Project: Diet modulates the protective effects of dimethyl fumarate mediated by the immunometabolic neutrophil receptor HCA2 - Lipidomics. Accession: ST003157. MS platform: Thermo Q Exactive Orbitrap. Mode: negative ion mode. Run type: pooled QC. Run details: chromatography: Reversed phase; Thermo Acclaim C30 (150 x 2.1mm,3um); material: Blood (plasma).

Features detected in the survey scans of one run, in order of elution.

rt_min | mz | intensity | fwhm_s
18.53 | 1532.680 | 4.2e4 | 10
18.53 | 776.643 | 4.2e4 | 7
18.53 | 1026.779 | 3.5e4 | 17
18.53 | 824.554 | 3.4e4 | 12
18.56 | 977.903 | 1.2e5 | 9
18.56 | 844.745 | 7.7e4 | 7
18.56 | 1082.780 | 7.5e4 | 18
18.56 | 870.760 | 5.2e4 | 14
18.56 | 794.728 | 4.9e4 | 9
18.56 | 967.875 | 4.5e4 | 9
18.56 | 1150.767 | 4.3e4 | 42
18.56 | 1218.753 | 3.6e4 | 26
18.60 | 1079.808 | 3.9e4 | 20
18.64 | 1010.840 | 1.6e5 | 21
18.64 | 1078.831 | 6.7e4 | 89
18.64 | 741.867 | 5.9e4 | 143
18.64 | 679.570 | 4.7e4 | 8
18.64 | 595.862 | 3.6e4 | 98
18.64 | 840.796 | 3.4e4 | 84
18.69 | 964.780 | 1.5e5 | 22
18.69 | 673.879 | 7.9e4 | 99
18.69 | 743.602 | 6.5e4 | 11
18.69 | 636.832 | 5.6e4 | 83
18.69 | 671.909 | 4.5e4 | 21
18.69 | 604.875 | 4.1e4 | 21
18.69 | 802.819 | 4.0e4 | 170
18.69 | 650.872 | 3.7e4 | 36
18.69 | 672.864 | 3.6e4 | 21
18.69 | 700.915 | 3.5e4 | 87
18.69 | 1032.763 | 3.5e4 | 17
18.69 | 558.889 | 3.4e4 | 19
18.69 | 662.872 | 3.4e4 | 107
18.69 | 687.894 | 3.4e4 | 93
18.69 | 596.899 | 3.3e4 | 19
18.74 | 792.864 | 3.8e5 | 146
18.74 | 806.880 | 2.1e5 | 146
18.74 | 782.836 | 1.6e5 | 143
18.74 | 991.797 | 1.0e5 | 31
18.74 | 796.851 | 8.0e4 | 106
18.74 | 814.674 | 5.5e4 | 16
18.74 | 888.884 | 4.6e4 | 95
18.74 | 704.820 | 4.6e4 | 80
18.74 | 830.843 | 3.9e4 | 80
18.78 | 860.852 | 2.6e5 | 99
18.78 | 928.840 | 1.9e5 | 97
18.78 | 874.868 | 1.6e5 | 146
18.78 | 850.823 | 1.1e5 | 97
18.78 | 864.839 | 7.0e4 | 126
18.78 | 784.833 | 5.8e4 | 82
18.78 | 1054.786 | 5.7e4 | 92
18.78 | 834.853 | 5.5e4 | 82
18.78 | 809.855 | 4.7e4 | 82
18.78 | 956.872 | 4.4e4 | 87
18.78 | 898.832 | 4.0e4 | 79
18.78 | 982.791 | 3.8e4 | 11
18.78 | 852.821 | 3.8e4 | 97
18.78 | 1146.820 | 3.6e4 | 105
18.83 | 1032.813 | 4.8e4 | 11
18.87 | 505.503 | 1.9e5 | 11
18.87 | 680.662 | 1.6e5 | 11
18.87 | 710.672 | 1.1e5 | 14
18.87 | 1565.969 | 6.8e4 | 17
18.87 | 664.667 | 5.5e4 | 11
18.87 | 638.339 | 3.5e4 | 54
18.87 | 668.368 | 3.4e4 | 56
18.92 | 676.400 | 1.5e5 | 51
18.92 | 648.369 | 1.1e5 | 48
18.92 | 1665.965 | 6.7e4 | 14
18.92 | 732.463 | 5.7e4 | 51
18.92 | 666.371 | 5.0e4 | 56
18.92 | 706.430 | 3.4e4 | 51
18.96 | 658.397 | 7.1e4 | 76
18.96 | 738.703 | 6.7e4 | 11
18.96 | 1008.809 | 4.9e4 | 16
19.01 | 722.673 | 1.8e5 | 11
19.01 | 676.666 | 9.8e4 | 11
19.01 | 712.644 | 6.0e4 | 11
19.01 | 739.664 | 3.5e4 | 11
19.06 | 1040.812 | 2.0e5 | 13
19.06 | 1085.802 | 6.1e4 | 32
19.06 | 1108.799 | 4.6e4 | 13
19.10 | 902.728 | 4.8e4 | 26
19.10 | 1039.801 | 3.4e4 | 16
19.13 | 887.704 | 9.0e4 | 10
19.13 | 1176.885 | 4.3e4 | 20
19.18 | 820.745 | 1.0e5 | 11
19.18 | 1012.730 | 4.6e4 | 13
19.22 | 846.760 | 6.6e4 | 13
19.22 | 918.721 | 6.1e4 | 26
19.26 | 1016.811 | 3.3e5 | 29
19.26 | 1042.826 | 1.1e5 | 37
19.26 | 1084.799 | 8.5e4 | 26
19.26 | 1152.787 | 4.2e4 | 37
19.26 | 1220.773 | 4.0e4 | 29
19.26 | 1288.759 | 3.8e4 | 13
19.26 | 694.402 | 3.4e4 | 100
19.31 | 966.791 | 1.2e5 | 13
19.31 | 704.431 | 9.5e4 | 51
19.31 | 918.811 | 8.9e4 | 94
19.31 | 1000.815 | 5.7e4 | 111
19.31 | 768.712 | 5.6e4 | 11
19.31 | 722.706 | 5.3e4 | 11
19.31 | 724.686 | 4.4e4 | 18
19.31 | 1447.969 | 4.4e4 | 19
19.31 | 920.808 | 3.7e4 | 83
19.35 | 1013.831 | 9.8e4 | 19
19.35 | 932.827 | 7.0e4 | 89
19.35 | 822.759 | 6.4e4 | 16
19.35 | 902.842 | 4.1e4 | 97
19.35 | 877.842 | 3.9e4 | 140
19.35 | 1064.875 | 3.8e4 | 16
19.35 | 929.846 | 3.4e4 | 98
19.40 | 1039.853 | 5.1e4 | 16
19.40 | 848.773 | 3.8e4 | 16
19.40 | 772.808 | 3.6e4 | 80
19.44 | 999.724 | 2.2e5 | 11
19.44 | 686.428 | 1.3e5 | 90
19.44 | 992.810 | 1.0e5 | 16
19.44 | 1019.830 | 7.9e4 | 32
19.44 | 988.729 | 5.3e4 | 14
19.44 | 968.805 | 4.3e4 | 23
19.44 | 582.882 | 3.9e4 | 69
19.49 | 712.892 | 4.3e4 | 83
19.49 | 1086.809 | 4.1e4 | 31
19.49 | 626.876 | 3.6e4 | 57
19.54 | 548.943 | 7.1e4 | 62
19.54 | 837.079 | 5.3e4 | 101
19.54 | 1117.893 | 4.7e4 | 27
19.54 | 564.938 | 4.3e4 | 57
19.54 | 535.930 | 4.0e4 | 59
19.54 | 519.150 | 3.8e4 | 132
19.54 | 544.882 | 3.3e4 | 48
19.58 | 656.888 | 7.8e5 | 99
19.58 | 724.876 | 5.7e5 | 90
19.58 | 602.915 | 5.0e5 | 57
19.58 | 452.924 | 3.7e5 | 62
19.58 | 670.903 | 3.7e5 | 78
19.58 | 738.892 | 2.8e5 | 103
19.58 | 646.859 | 2.6e5 | 101
19.58 | 714.847 | 2.0e5 | 87
19.58 | 384.936 | 1.9e5 | 57
19.58 | 466.939 | 1.6e5 | 62
19.58 | 996.828 | 1.2e5 | 119
19.58 | 605.891 | 1.2e5 | 83
19.58 | 592.886 | 1.1e5 | 57
19.58 | 660.875 | 1.0e5 | 99
19.58 | 537.902 | 9.7e4 | 78
19.58 | 616.930 | 9.1e4 | 60
19.58 | 684.918 | 7.8e4 | 69
19.58 | 766.864 | 7.2e4 | 84
19.58 | 752.907 | 7.0e4 | 111
19.58 | 442.895 | 6.6e4 | 54
19.58 | 469.914 | 4.6e4 | 54
19.58 | 694.867 | 4.5e4 | 82
19.58 | 762.855 | 4.3e4 | 83
19.58 | 1068.800 | 3.8e4 | 106
19.58 | 551.917 | 3.5e4 | 54
19.61 | 510.882 | 2.3e5 | 60
19.61 | 316.948 | 1.9e5 | 57
19.61 | 728.863 | 9.5e4 | 85
19.61 | 524.898 | 7.6e4 | 57
19.61 | 994.822 | 5.3e4 | 21
19.61 | 619.905 | 4.8e4 | 43
19.61 | 398.951 | 4.3e4 | 65
19.61 | 780.880 | 3.6e4 | 85
19.61 | 374.907 | 3.5e4 | 54
19.61 | 306.919 | 3.3e4 | 57
19.66 | 534.927 | 3.9e5 | 59
19.66 | 578.871 | 2.9e5 | 69
19.66 | 580.868 | 9.8e4 | 59
19.66 | 701.103 | 7.0e4 | 62
19.66 | 562.900 | 5.8e4 | 54
19.70 | 521.914 | 1.0e5 | 59
19.70 | 1044.840 | 9.7e4 | 38
19.70 | 630.888 | 9.5e4 | 53
19.70 | 862.687 | 9.2e4 | 11
19.70 | 716.845 | 7.3e4 | 90
19.70 | 820.895 | 5.6e4 | 89
19.70 | 861.858 | 4.2e4 | 84
19.70 | 905.068 | 3.5e4 | 99
19.70 | 330.964 | 3.4e4 | 59
19.70 | 1200.791 | 3.4e4 | 103
19.75 | 942.856 | 1.3e5 | 102
19.75 | 698.876 | 7.6e4 | 85
19.75 | 1449.982 | 4.8e4 | 17
19.75 | 632.926 | 4.5e4 | 75
19.75 | 739.897 | 4.1e4 | 87
19.75 | 565.558 | 3.5e4 | 169
19.80 | 714.460 | 9.7e4 | 72
19.80 | 1565.963 | 8.9e4 | 14
19.80 | 1665.960 | 8.5e4 | 11
19.80 | 1765.954 | 5.5e4 | 14
19.80 | 438.099 | 5.3e4 | 38
19.80 | 428.070 | 4.9e4 | 35
19.80 | 742.492 | 4.8e4 | 69
19.80 | 700.480 | 3.7e4 | 97
19.80 | 644.904 | 3.5e4 | 99
19.80 | 638.828 | 3.4e4 | 72
19.89 | 533.531 | 1.7e5 | 11
19.89 | 874.790 | 7.4e4 | 14
19.89 | 1070.853 | 4.9e4 | 16
19.94 | 1092.904 | 3.0e5 | 22
19.94 | 1160.892 | 8.2e4 | 11
19.94 | 848.773 | 8.1e4 | 14
19.94 | 976.838 | 7.6e4 | 14
19.94 | 1045.843 | 6.6e4 | 29
19.94 | 1082.877 | 4.0e4 | 11
19.98 | 1118.921 | 8.5e4 | 11
20.03 | 1066.890 | 1.6e5 | 11
20.03 | 1134.875 | 4.1e4 | 11
20.07 | 633.115 | 8.1e4 | 67
20.07 | 512.879 | 7.7e4 | 57
20.07 | 1046.853 | 7.0e4 | 25
20.07 | 769.091 | 6.3e4 | 78
20.07 | 568.841 | 5.7e4 | 14
20.07 | 603.918 | 5.6e4 | 65
20.07 | 326.188 | 3.8e4 | 331
20.07 | 1229.870 | 3.6e4 | 22
20.12 | 1094.897 | 1.2e5 | 30
20.12 | 850.787 | 4.4e4 | 17
20.12 | 1255.882 | 4.3e4 | 17
20.12 | 892.813 | 3.9e4 | 11
20.12 | 891.816 | 3.6e4 | 14
20.16 | 1119.908 | 2.3e5 | 25
20.16 | 1187.895 | 6.3e4 | 22
20.16 | 1451.995 | 5.4e4 | 30
20.16 | 894.812 | 4.6e4 | 14
20.16 | 1425.980 | 3.8e4 | 25
20.21 | 393.172 | 3.4e4 | 114
20.26 | 1003.855 | 7.7e4 | 11
20.30 | 1080.904 | 8.8e4 | 11
20.30 | 977.839 | 5.1e4 | 14
20.34 | 362.167 | 1.6e5 | 106
20.34 | 925.751 | 1.4e5 | 8
20.39 | 978.850 | 5.0e5 | 14
20.39 | 1390.052 | 1.1e5 | 16
20.39 | 899.735 | 6.5e4 | 11
20.39 | 438.098 | 5.0e4 | 41
20.39 | 593.589 | 4.0e4 | 79
20.39 | 968.821 | 3.6e4 | 17
20.39 | 975.766 | 3.4e4 | 11
20.44 | 902.818 | 6.3e4 | 20
20.48 | 952.835 | 2.7e5 | 11
20.48 | 1094.920 | 2.6e5 | 11
20.48 | 1162.908 | 6.9e4 | 11
20.48 | 1015.834 | 4.3e4 | 17
20.48 | 1401.979 | 3.8e4 | 17
20.53 | 656.886 | 4.4e5 | 14
20.53 | 954.850 | 3.3e5 | 14
20.53 | 724.874 | 2.7e5 | 14
20.53 | 316.948 | 1.5e5 | 14
20.53 | 384.935 | 1.4e5 | 14
20.53 | 738.889 | 1.4e5 | 14
20.53 | 646.857 | 1.3e5 | 14
20.53 | 339.201 | 1.1e5 | 493
20.53 | 860.849 | 1.0e5 | 14
20.53 | 876.803 | 1.0e5 | 17
20.53 | 497.139 | 1.0e5 | 84
20.53 | 676.396 | 9.8e4 | 14
20.53 | 806.877 | 9.7e4 | 14
20.53 | 429.151 | 9.1e4 | 106
20.53 | 714.457 | 8.6e4 | 17
20.53 | 704.428 | 8.0e4 | 14
20.53 | 633.114 | 7.8e4 | 17
20.53 | 1427.994 | 7.4e4 | 22
20.53 | 782.832 | 7.1e4 | 14
20.53 | 605.889 | 6.5e4 | 14
20.53 | 548.942 | 5.9e4 | 17
20.53 | 660.873 | 5.9e4 | 14
20.53 | 580.866 | 5.7e4 | 14
20.53 | 1454.009 | 5.5e4 | 27
20.53 | 850.821 | 5.4e4 | 14
20.53 | 732.459 | 5.3e4 | 17
20.53 | 666.368 | 5.3e4 | 14
20.53 | 728.860 | 5.1e4 | 14
20.53 | 1107.908 | 5.1e4 | 28
20.53 | 351.135 | 5.0e4 | 87
20.53 | 648.854 | 4.9e4 | 14
20.53 | 694.399 | 4.7e4 | 14
20.53 | 648.365 | 4.6e4 | 14
20.53 | 769.089 | 4.2e4 | 14
20.53 | 409.311 | 3.9e4 | 133
20.53 | 837.077 | 3.7e4 | 14
20.53 | 696.397 | 3.7e4 | 17
20.53 | 944.818 | 3.7e4 | 14
20.53 | 668.365 | 3.5e4 | 17
20.53 | 716.843 | 3.4e4 | 14
20.57 | 588.898 | 8.4e5 | 14
20.57 | 520.910 | 7.8e5 | 14
20.57 | 602.914 | 3.4e5 | 14
20.57 | 928.835 | 2.2e5 | 20
20.57 | 670.902 | 2.0e5 | 14
20.57 | 578.869 | 2.0e5 | 14
20.57 | 1189.909 | 1.8e5 | 17
20.57 | 510.881 | 1.7e5 | 14
20.57 | 792.861 | 1.5e5 | 14
20.57 | 378.153 | 1.2e5 | 20
20.57 | 561.562 | 1.1e5 | 9
20.57 | 1257.896 | 9.9e4 | 17
20.57 | 714.845 | 9.5e4 | 14
20.57 | 565.126 | 9.2e4 | 20
20.57 | 1325.882 | 7.8e4 | 14
20.57 | 592.885 | 7.8e4 | 14
20.57 | 537.901 | 6.9e4 | 14
20.57 | 1393.870 | 6.6e4 | 14
20.57 | 616.929 | 6.2e4 | 14
20.57 | 1231.881 | 6.0e4 | 19
20.57 | 990.851 | 5.6e4 | 14
20.57 | 701.101 | 5.6e4 | 14
20.57 | 524.897 | 5.6e4 | 14
20.57 | 512.878 | 5.5e4 | 14
20.57 | 918.807 | 5.3e4 | 17
20.57 | 742.489 | 5.2e4 | 17
20.57 | 630.886 | 5.0e4 | 14
20.57 | 1299.866 | 4.8e4 | 14
20.57 | 922.846 | 4.8e4 | 17
20.57 | 673.876 | 4.6e4 | 11
20.57 | 684.917 | 4.6e4 | 14
20.57 | 442.894 | 4.5e4 | 22
20.57 | 1461.859 | 4.4e4 | 11
20.57 | 535.929 | 3.7e4 | 14
20.57 | 796.847 | 3.5e4 | 14
20.57 | 562.899 | 3.4e4 | 14
20.57 | 698.874 | 3.4e4 | 14
20.62 | 1121.921 | 6.5e5 | 22
20.62 | 1163.893 | 1.2e5 | 30
20.62 | 878.817 | 7.2e4 | 14
20.62 | 948.862 | 5.0e4 | 19
20.62 | 998.877 | 4.7e4 | 14
20.62 | 1367.854 | 3.7e4 | 14
20.67 | 361.164 | 7.8e5 | 109
20.67 | 1095.907 | 4.8e5 | 25
20.67 | 966.850 | 2.6e5 | 14
20.67 | 731.693 | 5.6e4 | 8
20.67 | 974.877 | 5.4e4 | 16
20.67 | 297.153 | 3.9e4 | 258
20.67 | 1147.936 | 3.7e4 | 25
20.67 | 890.819 | 3.7e4 | 13
20.72 | 1069.889 | 8.0e4 | 19
20.72 | 951.765 | 4.0e4 | 22
20.72 | 916.834 | 3.9e4 | 19
20.76 | 901.751 | 2.0e5 | 10
20.76 | 293.176 | 1.9e5 | 123
20.76 | 1004.865 | 1.4e5 | 13
20.76 | 607.604 | 3.3e4 | 85
20.80 | 930.850 | 3.1e5 | 19
20.80 | 942.851 | 1.2e5 | 33
20.85 | 1430.009 | 6.1e4 | 22
20.85 | 961.788 | 5.7e4 | 11
20.89 | 980.866 | 7.9e5 | 14
20.89 | 904.835 | 1.7e5 | 13
20.89 | 970.836 | 6.4e4 | 11
20.89 | 1456.025 | 6.0e4 | 27
20.89 | 920.819 | 3.7e4 | 16
20.94 | 588.898 | 8.6e5 | 11
20.94 | 520.910 | 7.5e5 | 11
20.94 | 956.866 | 5.3e5 | 19
20.94 | 656.886 | 4.3e5 | 11
20.94 | 602.914 | 3.4e5 | 11
20.94 | 534.926 | 3.1e5 | 11
20.94 | 452.923 | 3.0e5 | 14
20.94 | 724.874 | 2.8e5 | 11
20.94 | 578.869 | 2.3e5 | 11
20.94 | 670.902 | 2.1e5 | 11
20.94 | 510.882 | 1.9e5 | 11
20.94 | 792.861 | 1.6e5 | 11
20.94 | 646.857 | 1.5e5 | 11
20.94 | 738.889 | 1.4e5 | 11
20.94 | 466.938 | 1.2e5 | 14
20.94 | 316.948 | 1.2e5 | 14
20.94 | 378.153 | 1.2e5 | 14
20.94 | 714.845 | 1.1e5 | 14
20.94 | 384.935 | 1.1e5 | 14
20.94 | 806.877 | 9.5e4 | 11
20.94 | 860.849 | 8.8e4 | 11
20.94 | 592.885 | 8.2e4 | 11
20.94 | 633.114 | 8.2e4 | 11
20.94 | 565.126 | 8.1e4 | 16
20.94 | 580.867 | 7.8e4 | 16
20.94 | 782.832 | 7.2e4 | 11
20.94 | 874.865 | 7.0e4 | 11
20.94 | 946.835 | 6.7e4 | 11
20.94 | 660.873 | 6.7e4 | 11
20.94 | 616.929 | 6.6e4 | 14
20.94 | 512.878 | 6.6e4 | 11
20.94 | 524.897 | 6.4e4 | 11
20.94 | 605.889 | 6.4e4 | 8
20.94 | 950.878 | 6.1e4 | 14
20.94 | 548.942 | 6.0e4 | 11
20.94 | 701.102 | 5.7e4 | 19
20.94 | 728.860 | 5.2e4 | 16
20.94 | 850.820 | 5.1e4 | 8
20.94 | 996.823 | 4.8e4 | 19
20.94 | 442.894 | 4.7e4 | 16
20.94 | 621.620 | 4.5e4 | 66
20.94 | 894.799 | 4.2e4 | 14
20.94 | 630.886 | 4.2e4 | 11
20.94 | 684.917 | 4.1e4 | 16
20.94 | 918.807 | 4.0e4 | 16
20.94 | 648.854 | 4.0e4 | 8
